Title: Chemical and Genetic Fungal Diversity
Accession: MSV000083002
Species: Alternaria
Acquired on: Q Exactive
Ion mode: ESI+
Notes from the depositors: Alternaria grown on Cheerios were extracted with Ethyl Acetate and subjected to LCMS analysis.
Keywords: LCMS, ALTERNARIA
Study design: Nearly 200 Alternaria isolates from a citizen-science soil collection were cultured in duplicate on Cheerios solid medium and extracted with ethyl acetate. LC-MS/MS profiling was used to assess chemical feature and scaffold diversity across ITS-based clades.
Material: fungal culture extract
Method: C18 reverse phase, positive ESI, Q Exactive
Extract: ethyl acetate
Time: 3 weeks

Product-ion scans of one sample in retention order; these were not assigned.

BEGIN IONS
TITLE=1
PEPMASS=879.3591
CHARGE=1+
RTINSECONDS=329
448.1289 100
392.0664 96
638.2280 34
449.1320 16
682.2538 15
639.2331 15
336.0037 13
393.0692 12
595.2096 10
537.2101 6
345.0172 5
620.2279 5
535.1890 5
374.0558 4
683.2563 4
511.1885 4
326.0557 4
577.2388 3
END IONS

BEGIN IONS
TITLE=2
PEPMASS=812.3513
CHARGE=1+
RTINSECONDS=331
448.1291 100
392.0668 85
465.1076 34
422.0895 31
449.1320 17
393.0737 14
336.0040 12
447.0948 11
419.0895 11
615.2313 9
325.0606 9
376.0834 8
528.1677 6
391.0694 6
597.2390 5
466.1075 4
375.0756 4
345.0166 4
END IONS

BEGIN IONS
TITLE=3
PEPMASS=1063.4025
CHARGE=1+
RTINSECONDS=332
419.1754 100
448.1287 25
392.0663 22
420.1771 11
449.1317 3
336.0037 3
363.1125 3
393.0695 2
362.1039 2
345.0166 1
END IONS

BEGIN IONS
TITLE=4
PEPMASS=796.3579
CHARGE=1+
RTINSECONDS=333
599.2542 100
391.0712 74
392.0733 34
307.0138 30
600.2578 28
335.0087 20
448.1292 15
384.1385 12
459.2061 11
581.2432 11
363.0763 10
409.0818 8
429.1960 7
432.0977 6
402.1489 6
393.0738 5
569.2430 5
449.1316 4
END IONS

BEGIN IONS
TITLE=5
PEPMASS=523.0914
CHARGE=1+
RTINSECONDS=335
523.0926 100
467.0297 48
362.0081 10
411.0143 6
468.0324 6
466.0218 5
428.0188 4
363.0150 4
505.1068 3
397.0247 3
345.0055 3
346.0129 3
424.0115 2
439.0352 2
402.0400 2
425.0177 1
385.0247 1
494.0527 1
END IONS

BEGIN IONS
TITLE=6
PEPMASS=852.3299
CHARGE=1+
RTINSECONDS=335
448.1289 100
392.0663 91
449.1319 74
393.0692 49
336.0038 14
450.1340 13
394.0710 8
337.0066 5
345.0164 5
374.0559 4
419.1748 3
346.0200 2
350.0555 2
334.9960 2
419.0902 2
375.0591 2
278.9819 2
610.1949 2
END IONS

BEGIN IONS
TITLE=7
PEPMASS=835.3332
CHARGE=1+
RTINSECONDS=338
448.1289 100
392.0663 89
490.2614 24
550.2833 19
449.1320 14
336.0038 13
312.0527 10
393.0691 10
638.2279 10
288.0529 6
270.0423 5
345.0164 5
419.1753 5
446.1335 4
316.2843 4
390.0714 3
374.0558 3
491.2642 3
END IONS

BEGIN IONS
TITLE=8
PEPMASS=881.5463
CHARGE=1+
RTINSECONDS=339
881.5461 100
392.0665 24
448.1292 23
622.2326 20
640.2430 6
623.2361 6
449.1328 6
666.2595 6
393.0694 5
684.2686 4
316.2846 3
853.5508 3
336.0043 3
569.1937 3
578.2428 3
549.2094 3
577.2354 2
593.1945 2
END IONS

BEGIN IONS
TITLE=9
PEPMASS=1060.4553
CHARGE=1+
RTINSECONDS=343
448.1287 100
392.0662 70
449.1317 26
393.0690 14
119.0855 10
336.0037 8
311.0447 4
419.1754 3
345.0161 3
374.0557 2
531.1550 2
135.0804 2
450.1336 2
446.1327 1
489.1554 1
419.0903 1
390.0714 1
394.0716 1
END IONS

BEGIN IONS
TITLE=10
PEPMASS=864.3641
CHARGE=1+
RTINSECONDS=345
448.1292 100
392.0666 92
449.1322 53
393.0695 38
336.0039 16
450.1341 11
394.0712 8
311.0448 6
345.0166 6
119.0857 5
337.0070 5
312.0481 4
374.0562 4
350.0565 3
346.0195 2
334.9962 2
278.9823 2
375.0585 2
END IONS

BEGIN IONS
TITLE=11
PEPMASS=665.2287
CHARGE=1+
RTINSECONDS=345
311.0450 100
119.0856 76
230.9826 23
212.9720 18
288.0531 15
312.0499 13
270.0425 13
469.1553 13
337.0605 13
325.0603 12
353.0544 11
397.0821 10
287.0450 10
133.0649 9
266.9827 9
349.0602 9
324.0525 8
226.9514 8
END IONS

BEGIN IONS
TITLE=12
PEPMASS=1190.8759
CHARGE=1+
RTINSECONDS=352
318.3000 100
873.5789 31
300.2895 21
282.2791 18
855.5682 13
332.1966 11
319.3033 8
874.5816 8
742.4852 7
760.4949 6
445.2806 6
86.0964 5
629.4011 5
298.2123 5
185.1285 4
856.5709 3
845.5840 3
558.3642 3
END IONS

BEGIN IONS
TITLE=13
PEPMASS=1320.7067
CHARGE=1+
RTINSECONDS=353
392.0663 100
448.1288 89
1123.5972 38
336.0038 14
883.4355 14
1124.5985 13
958.4803 12
449.1318 10
393.0691 9
926.4908 8
345.0164 6
374.0557 4
884.4371 4
927.4940 3
940.4680 3
959.4838 3
390.0709 3
446.1330 2
END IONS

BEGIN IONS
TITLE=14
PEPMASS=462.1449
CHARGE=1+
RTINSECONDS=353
406.0821 100
462.1454 66
350.0185 16
407.0849 14
359.0324 11
420.2150 10
350.0574 7
443.2774 6
392.0661 5
388.0710 5
421.2177 4
444.1066 4
322.0604 3
292.9982 3
425.2656 3
85.0636 3
349.0108 3
113.0583 3
END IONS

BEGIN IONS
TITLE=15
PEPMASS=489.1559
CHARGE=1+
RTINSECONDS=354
392.0659 100
448.1283 82
336.0035 23
449.1314 12
393.0688 12
345.0162 9
374.0556 5
350.0553 4
278.9821 4
334.9951 3
180.1017 2
280.0499 2
293.9926 2
337.0063 2
419.0896 2
363.0265 2
346.0206 1
322.0606 1
END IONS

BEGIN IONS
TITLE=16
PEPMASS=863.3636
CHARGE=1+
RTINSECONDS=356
448.1291 100
392.0665 90
449.1321 27
393.0692 19
336.0039 13
622.2330 10
666.2596 10
345.0164 5
535.1898 5
565.2118 5
604.2226 4
374.0560 4
450.1341 4
550.2144 4
549.2137 3
576.2282 2
350.0550 2
394.0730 2
END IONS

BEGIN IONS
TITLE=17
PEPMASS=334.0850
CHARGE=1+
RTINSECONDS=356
293.0583 100
288.0530 59
270.0424 57
334.0843 42
311.0689 22
294.0612 9
158.9740 7
252.0309 6
164.1516 6
188.0556 6
293.9934 5
289.0553 5
305.1942 5
271.0450 4
176.9846 4
163.1483 4
292.9903 4
189.0589 3
END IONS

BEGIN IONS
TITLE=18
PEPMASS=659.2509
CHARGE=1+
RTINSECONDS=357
462.1448 100
406.0820 83
448.1291 57
392.0665 57
449.1321 20
393.0694 16
463.1476 13
350.0188 11
336.0039 10
407.0846 9
230.0959 6
359.0319 5
350.0576 5
345.0169 5
450.1344 4
186.1062 4
388.0708 4
394.0710 3
END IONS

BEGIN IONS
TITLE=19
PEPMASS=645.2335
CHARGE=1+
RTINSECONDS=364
448.1291 100
392.0665 91
336.0038 15
449.1322 13
393.0692 10
345.0165 5
374.0560 4
350.0558 2
278.9825 2
334.9958 2
419.0915 2
337.0075 1
447.1342 1
280.0504 1
180.1020 1
363.0279 1
END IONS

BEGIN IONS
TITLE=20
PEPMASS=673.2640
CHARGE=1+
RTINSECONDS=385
476.1606 100
420.0979 77
448.1291 51
392.0666 44
477.1635 15
313.2741 10
350.0556 9
364.0354 9
421.1005 9
336.0042 7
449.1323 7
393.0696 5
373.0477 4
331.2840 4
402.0877 3
239.2371 3
314.2776 3
374.0549 3
END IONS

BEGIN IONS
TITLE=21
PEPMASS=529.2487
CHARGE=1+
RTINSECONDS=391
332.1433 100
119.0856 62
373.1697 34
333.1473 16
330.1274 12
468.2719 10
55.9347 10
289.0883 6
303.1044 6
374.1742 6
90.9477 5
529.2477 5
288.0523 5
469.2749 5
270.0423 5
72.9372 4
151.9767 4
328.1126 4
END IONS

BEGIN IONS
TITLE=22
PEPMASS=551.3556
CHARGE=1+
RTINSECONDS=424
551.3566 100
184.0734 24
184.1697 7
465.2456 2
86.0964 2
185.0771 2
533.3066 1
199.0942 1
135.0806 1
491.2957 1
198.1128 1
171.0629 1
127.0366 1
473.2842 1
185.1729 1
200.1645 1
111.0417 1
425.2145 1
END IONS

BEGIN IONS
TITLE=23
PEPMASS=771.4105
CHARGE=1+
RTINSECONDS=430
448.1293 100
392.0667 92
574.3064 73
575.3091 16
449.1323 15
377.2011 14
336.0043 13
281.0585 12
393.0696 11
351.1003 7
324.0767 5
352.1935 5
487.2251 4
433.1784 4
345.0166 4
337.0855 4
393.1461 4
300.0769 4
END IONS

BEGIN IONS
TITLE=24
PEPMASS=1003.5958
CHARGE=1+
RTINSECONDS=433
680.3104 100
609.2612 82
465.1317 55
637.2929 24
681.3134 21
412.1566 21
610.2648 16
438.1442 13
421.1420 7
466.1340 7
440.1879 7
483.2067 6
364.0720 6
662.3004 6
442.2037 5
638.2966 5
448.1272 5
485.2228 5
END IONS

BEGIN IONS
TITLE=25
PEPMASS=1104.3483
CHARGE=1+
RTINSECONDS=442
461.1366 100
405.0738 93
448.1289 74
1104.3560 74
392.0664 70
712.1597 43
460.1287 33
154.0499 32
459.1212 29
445.1056 21
431.0890 19
210.1125 19
364.0474 18
403.0571 16
753.1859 15
462.1400 12
406.0775 11
907.2507 11
END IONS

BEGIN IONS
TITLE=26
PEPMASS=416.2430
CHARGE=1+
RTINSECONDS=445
271.2059 100
200.0919 89
398.2293 86
159.1168 85
188.0555 85
398.2694 72
374.2391 71
120.0656 69
416.2402 67
102.0550 62
173.1325 56
370.2368 52
81.0700 51
297.1847 49
119.0856 48
229.1952 47
135.0440 45
181.0495 43
END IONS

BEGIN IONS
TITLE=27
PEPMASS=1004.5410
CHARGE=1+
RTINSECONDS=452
476.1240 100
432.0977 56
650.2648 42
175.1483 20
487.1163 19
443.0896 15
477.1277 12
229.1951 11
606.2376 11
453.1595 10
351.0633 10
395.0522 10
403.0586 9
635.2420 8
588.2274 8
409.1331 8
406.0815 7
651.2656 7
END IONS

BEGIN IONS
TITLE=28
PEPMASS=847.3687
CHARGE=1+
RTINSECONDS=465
448.1291 100
392.0664 93
476.1239 26
449.1331 17
336.0040 14
432.0974 14
393.0691 10
606.2387 8
650.2646 7
201.1639 7
175.1482 5
345.0165 5
477.1275 4
350.0559 4
374.0561 4
487.1161 4
443.0894 4
229.1952 3
END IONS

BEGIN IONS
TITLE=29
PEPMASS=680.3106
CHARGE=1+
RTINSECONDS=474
465.1318 100
609.2612 96
680.3102 50
412.1569 36
637.2932 30
438.1444 25
610.2646 22
421.1422 15
466.1345 14
364.0716 13
440.1890 12
448.1282 10
442.2040 10
483.2069 10
336.0762 9
447.1183 9
288.0526 8
270.0423 8
END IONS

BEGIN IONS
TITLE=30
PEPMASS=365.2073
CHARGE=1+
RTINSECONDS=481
198.1125 100
306.2790 36
168.1019 20
199.1159 6
153.0909 4
181.0858 3
62.0603 3
104.0706 3
324.2894 3
365.2050 3
154.0498 2
87.0441 2
180.1018 2
97.0648 2
210.1125 2
142.0498 1
86.0600 1
329.2112 1
END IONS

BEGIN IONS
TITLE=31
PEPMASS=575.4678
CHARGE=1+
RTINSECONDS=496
81.0699 100
95.0856 100
67.0544 67
279.2319 59
575.4636 57
69.0700 53
139.1118 53
109.1012 45
123.1169 36
147.1168 27
121.1012 26
93.0699 24
83.0856 24
137.1326 23
557.4569 22
119.0856 20
107.0855 20
55.0182 19
END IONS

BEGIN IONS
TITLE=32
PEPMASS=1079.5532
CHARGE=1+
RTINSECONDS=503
680.3104 100
609.2610 90
465.1317 69
412.1567 29
637.2932 27
681.3138 23
610.2643 17
438.1441 16
440.1893 10
184.0734 9
421.1423 8
466.1349 8
483.2065 8
364.0713 8
662.3008 8
448.1284 7
442.2035 7
708.3052 7
END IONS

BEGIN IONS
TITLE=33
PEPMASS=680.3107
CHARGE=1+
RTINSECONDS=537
465.1320 100
609.2617 90
680.3110 46
412.1571 37
637.2932 27
438.1444 22
610.2643 16
201.1640 14
421.1419 14
364.0715 13
178.0864 12
466.1348 12
440.1898 12
447.1194 12
442.2037 11
448.1284 10
483.2065 9
336.0768 9
END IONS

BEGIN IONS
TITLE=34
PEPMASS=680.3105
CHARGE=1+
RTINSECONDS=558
609.2615 100
465.1319 98
680.3107 46
412.1568 37
637.2931 27
438.1445 24
610.2640 17
421.1421 13
466.1346 13
364.0718 12
440.1893 12
442.2044 11
447.1196 10
448.1281 10
336.0769 10
201.1639 9
178.0864 9
288.0531 9
END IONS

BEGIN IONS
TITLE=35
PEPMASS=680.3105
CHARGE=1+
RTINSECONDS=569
465.1318 100
609.2614 100
680.3077 50
412.1569 36
637.2929 29
438.1442 24
610.2648 21
421.1419 14
466.1345 14
364.0717 13
440.1894 13
448.1280 11
483.2062 10
442.2046 10
336.0766 9
447.1187 9
288.0529 9
270.0421 8
END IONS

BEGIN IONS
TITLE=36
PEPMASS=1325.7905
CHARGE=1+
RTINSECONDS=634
896.4986 100
484.2144 78
412.1569 76
912.4939 74
609.2986 60
825.4488 55
501.2178 55
502.2248 49
878.4878 48
894.4832 42
841.4424 41
596.2543 38
525.2413 36
465.1317 30
650.3245 27
430.1683 27
483.2072 27
897.4993 25
END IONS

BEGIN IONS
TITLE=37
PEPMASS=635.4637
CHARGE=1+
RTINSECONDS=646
635.4639 100
495.4172 40
163.0366 8
496.4205 8
204.0635 1
END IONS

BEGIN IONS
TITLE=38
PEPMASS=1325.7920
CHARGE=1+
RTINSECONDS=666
896.4982 100
484.2143 88
412.1569 82
912.4933 82
609.2983 70
501.2175 65
825.4493 65
502.2246 57
878.4871 53
841.4420 49
525.2413 48
894.4832 47
596.2542 43
430.1675 35
483.2066 31
650.3245 31
465.1325 30
897.5009 26
END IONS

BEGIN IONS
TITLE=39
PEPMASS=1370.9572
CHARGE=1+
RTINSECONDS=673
495.2656 100
663.4528 67
439.2029 48
551.3287 47
496.2690 44
664.4562 43
607.3907 40
552.3320 23
608.3942 23
440.2064 18
383.1404 15
665.4595 10
708.5095 8
497.2722 8
609.3970 5
384.1440 5
553.3348 5
327.0767 4
END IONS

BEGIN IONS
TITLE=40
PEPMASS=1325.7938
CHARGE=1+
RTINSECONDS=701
896.4982 100
912.4933 78
484.2139 63
412.1570 61
825.4490 57
501.2175 53
609.2984 53
878.4872 50
841.4417 45
894.4820 42
502.2253 40
596.2537 35
525.2415 32
430.1673 30
483.2074 26
897.5009 22
465.1304 22
650.3254 21
END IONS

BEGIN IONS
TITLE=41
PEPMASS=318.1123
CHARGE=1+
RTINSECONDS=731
272.0806 100
295.0963 42
290.0911 29
254.0696 13
318.1129 12
277.0859 9
273.0839 6
236.0583 5
313.1071 5
229.0749 4
296.0999 3
211.0636 2
272.8554 2
291.0934 2
60.0447 1
END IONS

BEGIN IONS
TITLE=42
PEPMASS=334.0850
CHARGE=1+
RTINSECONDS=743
293.0583 100
288.0530 68
270.0424 65
311.0688 25
334.0847 12
158.9740 10
294.0615 9
252.0309 7
289.0559 5
271.0453 5
176.9846 3
312.0720 2
224.0369 2
END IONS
